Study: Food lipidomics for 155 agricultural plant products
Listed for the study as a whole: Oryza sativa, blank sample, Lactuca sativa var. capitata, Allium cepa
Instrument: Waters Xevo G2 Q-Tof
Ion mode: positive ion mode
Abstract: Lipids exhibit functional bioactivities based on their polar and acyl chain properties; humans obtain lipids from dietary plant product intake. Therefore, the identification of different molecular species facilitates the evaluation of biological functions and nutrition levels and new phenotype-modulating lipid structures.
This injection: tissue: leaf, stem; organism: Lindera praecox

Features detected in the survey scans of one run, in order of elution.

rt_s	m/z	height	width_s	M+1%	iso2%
156	443.3552	1.0e3	11	-	-
156	188.9620	3.5e2	10	-	-
157	365.2115	1.7e3	7	-	-
157	567.4124	1.6e3	13	-	-
157	1077.8967	8.5e2	8	-	-
157	825.5546	7.1e2	9	-	-
157	147.1185	6.8e2	7	-	-
157	568.4229	5.7e2	15	-	-
159	123.1174	1.1e3	10	-	-
159	704.4616	4.4e2	7	-	-
159	175.1508	4.1e2	7	-	-
159	335.2543	3.6e2	10	-	-
161	190.9599	5.1e2	12	-	-
161	659.4658	4.9e2	8	-	-
161	219.1727	4.2e2	11	-	-
162	221.1561	1.3e3	7	-	-
162	349.2762	1.3e3	4	-	-
162	602.3349	9.4e2	8	-	-
162	567.3685	5.9e2	12	-	-
162	509.3659	3.5e2	16	-	-
163	968.5966	1.4e3	4	-	-
163	1072.5639	1.1e3	6	-	-
163	970.6040	7.6e2	10	62	-
163	188.9594	5.9e2	17	-	-
163	193.1596	5.9e2	6	-	-
163	1214.5634	4.1e2	8	-	-
163	201.1674	3.5e2	18	-	-
163	612.4352	3.0e2	10	-	-
163	568.4140	2.9e2	8	-	-
164	128.1090	3.7e2	12	-	-
164	169.1355	3.1e2	9	-	-
165	581.3844	6.2e2	6	-	-
165	794.5317	4.6e2	6	-	-
166	423.3434	1.1e3	5	-	-
166	432.3573	6.1e2	11	-	-
167	353.1016	1.1e3	4	-	-
167	805.5381	9.0e2	6	-	-
167	149.9293	7.1e2	5	-	-
167	424.3603	4.4e2	4	-	-
167	844.5705	3.2e2	7	-	-
168	181.1217	7.3e2	5	-	-
168	526.3639	3.6e2	6	-	-
169	601.3407	5.5e2	6	-	-
169	566.3684	4.4e2	10	-	-
169	734.5009	3.8e2	4	-	-
169	615.4086	2.9e2	5	-	-
169	465.3548	7.5e2	6	-	-
169	822.5328	5.4e2	11	-	-
169	865.5649	4.8e2	8	-	-
170	520.3471	6.1e2	5	-	-
170	465.3636	5.9e2	10	-	-
170	441.3829	8.5e2	5	-	-
170	399.1402	7.0e2	3	-	-
170	830.5548	6.7e2	5	-	-
171	585.4320	1.1e3	4	-	-
171	433.3633	9.1e2	8	-	-
171	330.1657	7.1e2	3	-	-
171	501.3342	3.5e2	6	-	-
171	1072.5614	9.8e2	3	-	-
171	1071.5661	8.6e2	4	128	-
171	190.9564	5.8e2	14	-	-
171	542.3736	5.0e2	4	-	-
171	616.4076	2.9e2	7	-	-
172	421.3278	5.8e2	6	25	-
172	788.5230	5.3e2	3	-	-
172	175.1517	4.1e2	6	-	-
172	391.2787	3.7e2	5	-	-
172	843.5506	3.0e2	7	-	-
172	846.5726	2.9e2	7	-	-
173	585.4045	1.1e3	5	-	-
173	604.4400	9.7e2	7	-	-
173	379.3455	9.5e2	3	-	-
173	492.3481	3.4e2	11	-	-
173	345.1740	1.4e3	5	-	-
173	222.1954	1.1e3	3	-	-
173	491.3662	8.5e2	5	-	-
173	882.5915	7.6e2	3	-	-
173	848.5558	6.5e2	3	-	-
173	602.3135	5.1e2	3	-	-
173	299.2010	3.7e2	6	-	-
174	589.4080	1.4e3	5	39	-
174	730.4661	9.7e2	3	-	-
174	849.5843	9.1e2	9	-	-
174	749.4750	8.5e2	3	-	-
174	447.3407	7.0e2	4	-	-
174	149.1326	6.9e2	4	-	-
174	796.5344	3.1e2	5	-	-
175	433.7924	1.2e3	5	-	-
175	430.3820	1.2e3	3	-	-
175	431.3412	1.1e3	5	-	-
175	749.4581	5.9e2	5	-	-
175	423.3627	4.6e2	4	-	-
175	199.1701	3.4e2	25	-	-
176	1067.5651	1.3e3	3	-	-
176	221.1515	8.0e2	3	-	-
176	617.4116	6.8e2	5	-	-
176	755.5245	3.9e2	4	-	-
176	161.1327	3.1e2	3	-	-
176	502.3505	1.9e3	5	-	-
176	427.3561	1.8e3	4	-	-
